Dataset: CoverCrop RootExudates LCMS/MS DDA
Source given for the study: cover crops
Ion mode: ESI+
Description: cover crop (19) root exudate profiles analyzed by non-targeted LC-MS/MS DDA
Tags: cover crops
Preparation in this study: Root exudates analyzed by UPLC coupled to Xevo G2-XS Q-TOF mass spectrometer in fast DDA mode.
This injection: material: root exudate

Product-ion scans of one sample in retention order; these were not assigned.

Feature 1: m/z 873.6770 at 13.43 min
x=233.176 y=817, x=273.186 y=1135, x=313.276 y=1815, x=355.073 y=862, x=507.299 y=1135
x=605.576 y=862, x=621.300 y=862, x=697.544 y=998, x=715.518 y=1180, x=774.524 y=1361
x=845.585 y=1271, x=845.629 y=953, x=846.595 y=1089, x=846.629 y=817, x=847.141 y=1089
x=853.595 y=862, x=860.084 y=1089, x=873.686 y=10000

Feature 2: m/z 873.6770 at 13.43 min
x=219.053 y=5533, x=233.176 y=5106, x=257.227 y=4255, x=273.186 y=10000, x=417.940 y=5106
x=441.449 y=4682, x=445.827 y=4470, x=455.311 y=5745, x=456.326 y=7020, x=473.312 y=5533
x=494.490 y=6384, x=496.946 y=4043, x=587.395 y=5106, x=597.294 y=5106, x=603.545 y=4470
x=780.161 y=7450, x=788.645 y=7450, x=846.628 y=4255

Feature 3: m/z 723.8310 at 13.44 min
x=100.114 y=3374, x=157.105 y=10000, x=186.121 y=6143, x=302.706 y=3494, x=351.229 y=4939
x=389.248 y=4819, x=451.351 y=5420, x=458.808 y=3252, x=467.321 y=7227, x=467.797 y=3613
x=496.825 y=3374, x=496.848 y=3374, x=524.844 y=3977, x=545.886 y=6025, x=563.383 y=4578
x=677.434 y=4700, x=698.125 y=3977, x=706.712 y=4700

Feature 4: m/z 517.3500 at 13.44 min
x=83.082 y=2235, x=159.115 y=2731, x=273.137 y=2482, x=281.052 y=2978, x=323.207 y=2235
x=352.011 y=5587, x=454.011 y=4469, x=477.330 y=2731, x=517.342 y=10000

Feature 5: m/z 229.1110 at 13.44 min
x=107.059 y=978, x=107.066 y=1031, x=120.073 y=1236, x=121.083 y=464, x=122.103 y=640
x=131.062 y=1810, x=145.110 y=927, x=146.080 y=508, x=148.088 y=10000, x=149.099 y=751
x=160.110 y=530, x=174.131 y=486, x=194.083 y=508, x=198.089 y=442

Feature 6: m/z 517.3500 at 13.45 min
x=89.058 y=8220, x=100.120 y=9285, x=178.073 y=7147, x=183.111 y=7862, x=196.209 y=9285
x=198.218 y=8220, x=200.155 y=7147, x=209.116 y=7147, x=218.027 y=8220, x=270.309 y=6790
x=273.060 y=7505, x=281.053 y=7147, x=325.235 y=10000, x=358.286 y=9643, x=436.441 y=7147
x=458.956 y=6790, x=459.288 y=8220

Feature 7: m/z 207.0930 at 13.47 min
x=66.031 y=402, x=83.062 y=3081, x=84.039 y=424, x=97.953 y=402, x=107.052 y=826
x=121.025 y=402, x=124.083 y=2169, x=124.089 y=3850, x=137.004 y=446, x=138.067 y=402
x=140.049 y=424, x=148.089 y=10000, x=149.029 y=580, x=149.085 y=558, x=149.096 y=446
x=150.096 y=402, x=165.114 y=3037, x=165.125 y=1313

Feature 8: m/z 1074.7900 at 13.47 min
x=99.081 y=1035, x=117.084 y=819, x=159.136 y=948, x=206.139 y=862, x=215.141 y=862
x=273.194 y=2198, x=322.236 y=1422, x=371.105 y=905, x=390.983 y=1853, x=407.311 y=1853
x=536.200 y=1337, x=549.363 y=862, x=600.446 y=1250, x=764.536 y=1466, x=971.688 y=948
x=1033.893 y=905, x=1052.012 y=948, x=1074.781 y=10000

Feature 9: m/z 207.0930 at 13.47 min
x=66.038 y=825, x=83.062 y=7427, x=84.049 y=925, x=94.067 y=525, x=119.059 y=500
x=120.084 y=1300, x=124.088 y=10000, x=125.094 y=625, x=132.081 y=575, x=135.052 y=2025
x=136.088 y=1350, x=137.087 y=525, x=148.086 y=5122, x=148.095 y=1351, x=149.026 y=1575
x=149.086 y=1625, x=165.111 y=725, x=189.153 y=550

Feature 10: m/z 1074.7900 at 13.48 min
x=99.084 y=1086, x=175.134 y=1396, x=186.128 y=2067, x=203.144 y=1344, x=244.166 y=1913
x=251.187 y=1086, x=302.714 y=1138, x=322.235 y=2275, x=371.105 y=1034, x=447.289 y=1086
x=708.984 y=1034, x=746.057 y=1552, x=748.563 y=1241, x=767.031 y=1448, x=796.075 y=1138
x=969.681 y=1344, x=1026.758 y=1241, x=1074.795 y=10000

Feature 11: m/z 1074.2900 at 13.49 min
x=215.144 y=2019, x=244.164 y=4327, x=273.185 y=1923, x=311.325 y=1730, x=446.803 y=1923
x=505.341 y=2404, x=586.946 y=10000, x=907.687 y=1826, x=969.066 y=2692, x=1027.714 y=2500
x=1039.308 y=1826, x=1057.151 y=2308, x=1067.254 y=2019, x=1069.775 y=2692

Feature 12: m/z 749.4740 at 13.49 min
x=111.082 y=3518, x=265.070 y=4260, x=276.220 y=3888, x=360.230 y=3704, x=410.207 y=3518
x=435.283 y=5740, x=451.346 y=3334, x=468.369 y=10000, x=515.804 y=3518, x=529.256 y=3334
x=730.652 y=3704
